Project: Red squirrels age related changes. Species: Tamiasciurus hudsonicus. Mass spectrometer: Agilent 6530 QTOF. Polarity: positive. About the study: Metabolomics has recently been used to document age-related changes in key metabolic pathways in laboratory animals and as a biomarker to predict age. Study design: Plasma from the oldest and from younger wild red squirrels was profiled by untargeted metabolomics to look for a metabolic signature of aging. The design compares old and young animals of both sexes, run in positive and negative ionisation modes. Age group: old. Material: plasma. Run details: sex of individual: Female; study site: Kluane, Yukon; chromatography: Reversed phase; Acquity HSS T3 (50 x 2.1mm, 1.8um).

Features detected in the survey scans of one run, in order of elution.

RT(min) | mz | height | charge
22.20 | 534.799 | 2.8e3 | -
22.20 | 298.145 | 2.6e3 | -
22.21 | 419.276 | 1.2e4 | 1
22.21 | 458.348 | 6.2e3 | -
22.21 | 580.297 | 4.7e3 | -
22.21 | 275.634 | 4.3e3 | -
22.21 | 591.405 | 3.8e3 | -
22.21 | 441.320 | 3.0e3 | -
22.22 | 399.220 | 1.6e4 | 1
22.22 | 476.274 | 5.4e3 | -
22.22 | 463.760 | 3.8e3 | -
22.22 | 635.436 | 3.3e3 | -
22.22 | 325.238 | 3.1e3 | -
22.22 | 475.759 | 2.6e3 | -
22.22 | 216.093 | 6.5e3 | -
22.22 | 273.648 | 4.3e3 | -
22.22 | 373.238 | 3.7e3 | -
22.22 | 600.276 | 3.6e3 | -
22.22 | 679.462 | 3.3e3 | -
22.22 | 495.160 | 2.7e3 | -
22.22 | 421.289 | 2.6e3 | -
22.23 | 167.013 | 4.6e3 | -
22.23 | 297.239 | 4.6e3 | -
22.23 | 485.344 | 3.6e3 | 1
22.23 | 294.175 | 2.7e3 | -
22.23 | 169.605 | 2.6e3 | -
22.24 | 292.654 | 7.4e3 | -
22.24 | 438.291 | 7.3e3 | -
22.24 | 529.370 | 4.6e3 | -
22.24 | 353.177 | 2.9e3 | -
22.24 | 424.274 | 2.8e3 | -
22.25 | 145.955 | 1.1e4 | -
22.25 | 385.293 | 4.9e3 | -
22.25 | 101.965 | 4.0e3 | -
22.25 | 158.999 | 3.1e3 | -
22.25 | 437.302 | 3.0e3 | -
22.26 | 331.226 | 1.7e4 | 1
22.26 | 590.424 | 1.4e4 | 1
22.26 | 141.959 | 1.3e4 | -
22.26 | 99.970 | 9.8e3 | -
22.26 | 140.995 | 8.7e3 | -
22.26 | 365.269 | 7.9e3 | -
22.26 | 347.259 | 6.0e3 | 1
22.26 | 305.246 | 5.8e3 | -
22.26 | 333.245 | 4.7e3 | -
22.26 | 116.986 | 4.5e3 | -
22.26 | 533.344 | 4.4e3 | -
22.26 | 140.961 | 4.2e3 | -
22.26 | 126.985 | 4.0e3 | -
22.26 | 182.983 | 3.9e3 | -
22.26 | 142.989 | 3.6e3 | -
22.26 | 335.250 | 3.0e3 | -
22.27 | 634.451 | 1.2e4 | 1
22.27 | 329.179 | 1.1e4 | -
22.27 | 299.258 | 9.4e3 | 1
22.27 | 504.316 | 6.0e3 | 1
22.27 | 510.352 | 4.7e3 | -
22.27 | 375.251 | 4.0e3 | -
22.27 | 532.338 | 3.0e3 | -
22.27 | 678.478 | 7.8e3 | 1
22.27 | 576.284 | 5.6e3 | -
22.27 | 416.773 | 5.2e3 | -
22.27 | 722.504 | 5.1e3 | -
22.27 | 586.310 | 4.0e3 | -
22.28 | 727.461 | 1.5e4 | 1
22.28 | 297.149 | 1.4e4 | -
22.28 | 277.633 | 8.4e3 | 2
22.28 | 275.635 | 8.1e3 | 2
22.28 | 298.146 | 6.6e3 | -
22.28 | 296.147 | 4.7e3 | -
22.28 | 526.803 | 4.1e3 | -
22.28 | 275.135 | 3.1e3 | -
22.28 | 295.645 | 2.8e3 | -
22.28 | 600.452 | 2.5e3 | -
22.29 | 771.479 | 1.4e4 | -
22.29 | 770.964 | 8.7e3 | -
22.29 | 523.802 | 6.2e3 | -
22.29 | 599.440 | 4.8e3 | -
22.29 | 815.517 | 4.7e3 | 1
22.29 | 770.465 | 4.0e3 | -
22.30 | 815.508 | 4.9e3 | 1
22.31 | 478.330 | 7.9e3 | -
22.32 | 859.539 | 3.2e3 | 1
22.33 | 611.308 | 1.1e4 | 1
22.33 | 971.609 | 9.0e3 | 1
22.33 | 567.282 | 7.2e3 | -
22.33 | 784.972 | 3.4e3 | 2
22.33 | 989.626 | 2.8e3 | 2
22.34 | 975.641 | 1.0e4 | 1
22.34 | 655.335 | 9.9e3 | 1
22.34 | 775.985 | 8.8e3 | 2
22.34 | 528.821 | 7.1e3 | 1
22.34 | 494.292 | 5.7e3 | -
22.34 | 537.307 | 5.6e3 | 2
22.34 | 778.991 | 4.4e3 | 2
22.34 | 606.352 | 3.9e3 | -
22.34 | 694.409 | 3.1e3 | 1
22.34 | 759.340 | 2.9e3 | 1
22.35 | 476.276 | 9.8e3 | -
22.35 | 699.361 | 9.0e3 | 1
22.35 | 788.478 | 8.5e3 | 2
22.35 | 787.986 | 7.6e3 | 1
22.35 | 743.391 | 7.2e3 | 1
22.35 | 549.329 | 6.1e3 | -
22.35 | 787.418 | 6.1e3 | -
22.35 | 997.623 | 5.0e3 | 1
22.35 | 580.301 | 4.9e3 | -
22.35 | 796.972 | 4.6e3 | 2
22.35 | 891.410 | 3.9e3 | -
22.35 | 538.305 | 3.9e3 | 2
22.35 | 790.992 | 3.9e3 | 2
22.35 | 468.346 | 3.9e3 | -
22.35 | 297.650 | 3.8e3 | -
22.35 | 417.752 | 3.6e3 | -
22.35 | 800.987 | 3.1e3 | 2
22.35 | 738.432 | 2.8e3 | 1
22.35 | 782.461 | 2.6e3 | -
22.36 | 526.298 | 9.1e3 | 1
22.36 | 502.299 | 9.1e3 | -
22.36 | 831.448 | 4.7e3 | 1
22.36 | 297.238 | 4.0e3 | -
22.36 | 503.292 | 3.4e3 | -
22.36 | 875.471 | 3.2e3 | 1
22.36 | 302.641 | 2.7e3 | -
22.37 | 307.196 | 1.0e4 | 1
22.37 | 351.252 | 6.9e3 | -
22.37 | 301.642 | 5.9e3 | 2
22.37 | 329.263 | 3.2e3 | -
22.37 | 549.812 | 3.2e3 | -
22.37 | 591.268 | 3.1e3 | -
22.37 | 341.267 | 1.5e4 | 1
22.37 | 329.177 | 1.1e4 | 1
22.37 | 586.307 | 4.9e3 | 1
22.37 | 719.490 | 3.9e3 | 1
22.37 | 299.257 | 3.7e3 | -
22.37 | 142.989 | 3.5e3 | -
22.37 | 335.258 | 3.1e3 | -
22.37 | 581.299 | 2.9e3 | 1
22.37 | 462.300 | 2.8e3 | -
22.38 | 141.960 | 1.2e4 | -
22.38 | 552.820 | 5.6e3 | 2
22.38 | 313.641 | 5.5e3 | -
22.38 | 586.313 | 4.2e3 | -
22.38 | 576.285 | 4.2e3 | -
22.38 | 562.340 | 4.1e3 | -
22.38 | 305.243 | 4.0e3 | -
22.38 | 336.321 | 3.5e3 | -
22.38 | 357.242 | 3.1e3 | -
22.38 | 477.313 | 3.0e3 | -
22.38 | 399.306 | 2.9e3 | -
22.38 | 158.997 | 2.6e3 | -
22.39 | 280.263 | 1.2e4 | -
22.39 | 145.955 | 1.2e4 | -
22.39 | 186.981 | 1.1e4 | -
22.39 | 99.970 | 9.5e3 | -
22.39 | 140.995 | 8.3e3 | -
22.39 | 104.107 | 6.5e3 | -
22.39 | 302.245 | 6.5e3 | -
22.39 | 101.965 | 4.1e3 | -
22.39 | 116.986 | 3.9e3 | -
22.39 | 167.012 | 3.6e3 | -
22.39 | 556.329 | 3.5e3 | -
22.39 | 566.329 | 3.3e3 | -
22.39 | 269.246 | 3.0e3 | -
22.39 | 126.984 | 3.0e3 | -
22.39 | 168.984 | 3.0e3 | -
22.39 | 140.961 | 3.0e3 | -
22.39 | 363.308 | 2.7e3 | -
22.39 | 380.336 | 2.7e3 | -
22.40 | 506.360 | 1.4e4 | -
22.40 | 602.288 | 3.7e3 | 1
22.40 | 424.360 | 2.6e3 | -
22.41 | 473.346 | 1.4e4 | 1
22.41 | 537.315 | 4.4e3 | -
22.41 | 789.486 | 3.9e3 | -
22.42 | 805.008 | 1.6e4 | 2
22.42 | 549.317 | 1.2e4 | 2
22.42 | 548.813 | 6.5e3 | -
22.42 | 533.342 | 5.2e3 | 2
22.42 | 625.455 | 4.8e3 | 1
22.42 | 810.988 | 1.7e4 | 2
22.42 | 517.373 | 1.3e4 | -
22.42 | 809.987 | 7.2e3 | 2
22.42 | 809.492 | 3.5e3 | -
22.43 | 809.483 | 3.4e3 | -
22.44 | 354.410 | 1.3e4 | 1
22.44 | 556.441 | 3.5e3 | 1
22.45 | 780.979 | 9.0e3 | 2
22.45 | 290.143 | 8.8e3 | -
22.45 | 605.424 | 8.8e3 | 1
22.45 | 649.449 | 7.4e3 | -
22.45 | 959.608 | 7.0e3 | 1
22.45 | 600.469 | 2.7e3 | -
22.45 | 291.638 | 2.6e3 | -
22.46 | 290.640 | 1.2e4 | -
22.46 | 520.807 | 1.2e4 | 1
22.46 | 288.641 | 1.1e4 | 2
22.46 | 693.477 | 5.6e3 | 1
22.46 | 288.142 | 4.8e3 | -
22.46 | 529.796 | 4.6e3 | -
22.46 | 737.500 | 4.2e3 | -
22.46 | 272.668 | 2.9e3 | -
22.47 | 259.632 | 1.1e4 | 2
22.47 | 560.313 | 5.8e3 | -
22.47 | 536.366 | 4.6e3 | -
22.47 | 624.280 | 2.8e3 | 1
22.48 | 606.311 | 6.8e3 | 1
22.48 | 487.359 | 6.7e3 | 1
22.48 | 617.279 | 4.5e3 | -
22.48 | 531.384 | 7.1e3 | -
22.48 | 104.107 | 6.7e3 | -
22.48 | 570.448 | 4.4e3 | -
22.48 | 558.351 | 3.0e3 | -
22.49 | 575.411 | 9.0e3 | 1
22.49 | 351.251 | 8.8e3 | -
22.49 | 612.324 | 7.0e3 | -
22.49 | 602.300 | 6.5e3 | 1
22.49 | 620.427 | 4.3e3 | -
22.49 | 321.240 | 4.2e3 | -
22.49 | 674.427 | 3.9e3 | 1
22.49 | 394.759 | 3.8e3 | -
22.49 | 591.383 | 3.0e3 | 2
22.49 | 806.492 | 2.9e3 | -
22.49 | 728.440 | 2.9e3 | 1
22.50 | 308.193 | 1.2e4 | -
22.50 | 619.438 | 9.2e3 | -
22.50 | 663.464 | 8.3e3 | 1
22.50 | 326.164 | 7.1e3 | -
22.50 | 585.377 | 6.4e3 | -
22.50 | 305.245 | 6.2e3 | -
22.50 | 385.244 | 5.1e3 | -
22.50 | 543.326 | 4.6e3 | -
22.50 | 305.663 | 4.4e3 | -
22.50 | 311.252 | 4.2e3 | -
22.50 | 322.270 | 4.0e3 | -
22.50 | 566.335 | 3.6e3 | -
22.50 | 300.290 | 3.6e3 | -
22.50 | 614.482 | 3.5e3 | 1
22.50 | 154.599 | 3.3e3 | -
22.50 | 328.161 | 3.1e3 | -
22.50 | 313.172 | 2.9e3 | -
22.50 | 788.504 | 2.7e3 | -
22.50 | 586.364 | 2.6e3 | -
22.51 | 438.299 | 1.4e4 | -
22.51 | 307.228 | 7.5e3 | -
22.51 | 267.163 | 7.4e3 | -
22.51 | 309.207 | 7.1e3 | -
22.51 | 457.791 | 6.4e3 | 2
22.51 | 707.490 | 6.2e3 | 1
22.51 | 460.284 | 4.3e3 | -
22.51 | 388.759 | 4.0e3 | -
22.51 | 751.515 | 3.4e3 | -
22.51 | 457.114 | 2.9e3 | -
22.51 | 658.506 | 2.7e3 | 1
22.51 | 795.529 | 2.6e3 | -
22.52 | 535.333 | 1.6e4 | 2
22.52 | 401.268 | 1.1e4 | -
22.52 | 420.332 | 7.1e3 | -
22.52 | 457.796 | 6.2e3 | 2
22.52 | 600.323 | 6.0e3 | -
22.52 | 305.154 | 4.1e3 | -
22.52 | 790.001 | 3.6e3 | -
22.52 | 171.137 | 3.6e3 | -
22.52 | 621.435 | 3.3e3 | -
22.52 | 639.414 | 3.2e3 | -
22.52 | 708.485 | 3.2e3 | -
22.52 | 563.388 | 2.7e3 | -
22.52 | 403.301 | 2.6e3 | -
22.53 | 283.641 | 1.1e4 | 2
22.53 | 538.316 | 1.0e4 | -
22.53 | 460.780 | 7.7e3 | -
22.53 | 411.207 | 7.2e3 | -
22.53 | 304.155 | 7.0e3 | 2
22.53 | 590.300 | 6.3e3 | 1
22.53 | 777.530 | 6.0e3 | 1
22.53 | 245.226 | 4.5e3 | -
22.53 | 540.324 | 4.5e3 | 2
22.53 | 461.778 | 4.4e3 | -
22.53 | 284.640 | 4.2e3 | -
22.53 | 339.286 | 4.0e3 | -
22.53 | 628.929 | 4.0e3 | 2
22.53 | 539.817 | 3.9e3 | -
22.53 | 383.258 | 2.6e3 | -
22.53 | 365.266 | 1.3e4 | 1
22.53 | 605.281 | 4.5e3 | -
22.53 | 282.645 | 4.2e3 | -
22.54 | 391.330 | 1.2e4 | 1
22.54 | 369.347 | 4.8e3 | -
22.54 | 278.245 | 3.7e3 | -
22.54 | 471.308 | 2.9e3 | -
22.55 | 357.206 | 1.6e4 | 1
22.55 | 303.231 | 9.3e3 | -
22.55 | 413.768 | 3.9e3 | -
22.55 | 690.429 | 3.9e3 | 1
22.55 | 558.340 | 3.7e3 | -
22.55 | 557.324 | 3.6e3 | 2
22.55 | 415.283 | 3.4e3 | -
22.55 | 581.358 | 3.4e3 | -
22.55 | 341.181 | 2.6e3 | -
22.56 | 260.657 | 8.4e3 | -
22.56 | 302.650 | 8.1e3 | 2
22.56 | 333.242 | 5.8e3 | -
22.56 | 567.341 | 5.6e3 | -
22.56 | 487.361 | 5.0e3 | -
22.56 | 301.650 | 4.5e3 | -
22.56 | 303.648 | 4.2e3 | -
22.56 | 167.012 | 3.7e3 | -
22.56 | 586.332 | 3.0e3 | -
22.56 | 677.473 | 2.8e3 | -
22.56 | 173.960 | 2.8e3 | -
22.57 | 335.152 | 1.6e4 | 1
22.57 | 351.253 | 1.4e4 | 1
22.57 | 99.969 | 1.4e4 | -
22.57 | 440.314 | 1.1e4 | -
22.57 | 349.269 | 4.4e3 | -
22.57 | 597.345 | 4.1e3 | -
22.57 | 159.093 | 4.0e3 | -
22.57 | 432.774 | 3.6e3 | -
22.57 | 182.979 | 3.5e3 | -
22.57 | 462.297 | 3.4e3 | -
22.57 | 126.987 | 2.9e3 | -
22.57 | 98.962 | 2.6e3 | -
22.58 | 317.180 | 1.5e4 | 1
22.58 | 141.960 | 1.1e4 | -
22.58 | 140.995 | 1.1e4 | -
22.58 | 305.244 | 8.1e3 | 1
22.58 | 883.533 | 5.2e3 | -
22.58 | 142.990 | 5.1e3 | -
22.58 | 116.986 | 5.0e3 | -
22.58 | 283.263 | 4.5e3 | -
22.58 | 353.266 | 4.3e3 | -
22.58 | 333.152 | 3.3e3 | -
22.58 | 688.419 | 2.8e3 | -
22.58 | 186.981 | 1.4e4 | 1
22.59 | 420.776 | 7.5e3 | -
22.59 | 555.345 | 4.8e3 | 2
22.59 | 564.333 | 3.5e3 | -
22.60 | 464.314 | 1.3e4 | 1
22.60 | 551.330 | 6.5e3 | 2
22.60 | 626.299 | 5.1e3 | -
22.60 | 311.665 | 4.1e3 | -
22.60 | 563.338 | 4.0e3 | 2
22.60 | 577.340 | 3.2e3 | -
22.61 | 552.331 | 1.7e4 | 2
22.61 | 290.649 | 1.5e4 | -
22.61 | 808.031 | 1.4e4 | 2
22.61 | 805.024 | 1.2e4 | 2
22.61 | 289.650 | 7.9e3 | -
22.61 | 608.325 | 6.9e3 | -
22.61 | 240.100 | 6.1e3 | -
22.61 | 355.279 | 5.2e3 | 1
22.61 | 814.014 | 5.2e3 | -
22.61 | 486.297 | 3.8e3 | -
22.61 | 310.165 | 3.4e3 | -
22.61 | 606.312 | 3.4e3 | -
22.61 | 283.658 | 2.7e3 | -
22.61 | 287.661 | 2.7e3 | -
22.61 | 815.515 | 2.6e3 | -
22.61 | 550.831 | 2.6e3 | -
22.62 | 504.313 | 1.3e4 | 1
22.62 | 834.517 | 4.8e3 | -
22.62 | 544.839 | 3.3e3 | -
22.62 | 784.501 | 2.6e3 | -
22.63 | 558.354 | 1.3e4 | 1
22.63 | 408.776 | 1.3e4 | 2
22.63 | 650.439 | 9.0e3 | 1
22.63 | 614.341 | 8.3e3 | -
22.63 | 399.309 | 7.1e3 | 1
22.63 | 494.353 | 3.6e3 | -
22.63 | 350.175 | 3.5e3 | -
22.63 | 816.530 | 2.9e3 | -
22.63 | 451.318 | 2.9e3 | -
22.63 | 326.305 | 2.7e3 | -
22.63 | 293.180 | 1.4e4 | 1
22.63 | 335.256 | 9.7e3 | -
22.63 | 704.448 | 9.2e3 | 1
22.63 | 535.349 | 8.8e3 | 2
22.63 | 604.312 | 7.7e3 | 1
22.63 | 487.360 | 7.1e3 | -
22.63 | 545.347 | 6.4e3 | -
22.63 | 575.400 | 5.5e3 | -
22.63 | 437.306 | 5.1e3 | -
22.63 | 334.208 | 5.0e3 | -
22.63 | 672.423 | 4.9e3 | 1
22.63 | 313.152 | 3.6e3 | -
22.63 | 336.177 | 3.4e3 | -
22.63 | 514.357 | 3.1e3 | 2
22.63 | 475.334 | 3.0e3 | -
22.64 | 598.364 | 6.9e3 | -
22.64 | 619.439 | 5.8e3 | -
22.64 | 313.273 | 4.8e3 | -
22.64 | 283.653 | 4.0e3 | -
22.64 | 555.336 | 3.9e3 | -
22.64 | 588.322 | 3.5e3 | -
22.64 | 255.232 | 3.5e3 | -
22.64 | 182.976 | 3.0e3 | -
22.64 | 340.179 | 2.8e3 | -
22.64 | 556.332 | 2.6e3 | -
22.65 | 145.954 | 1.5e4 | -
22.65 | 305.261 | 1.2e4 | -
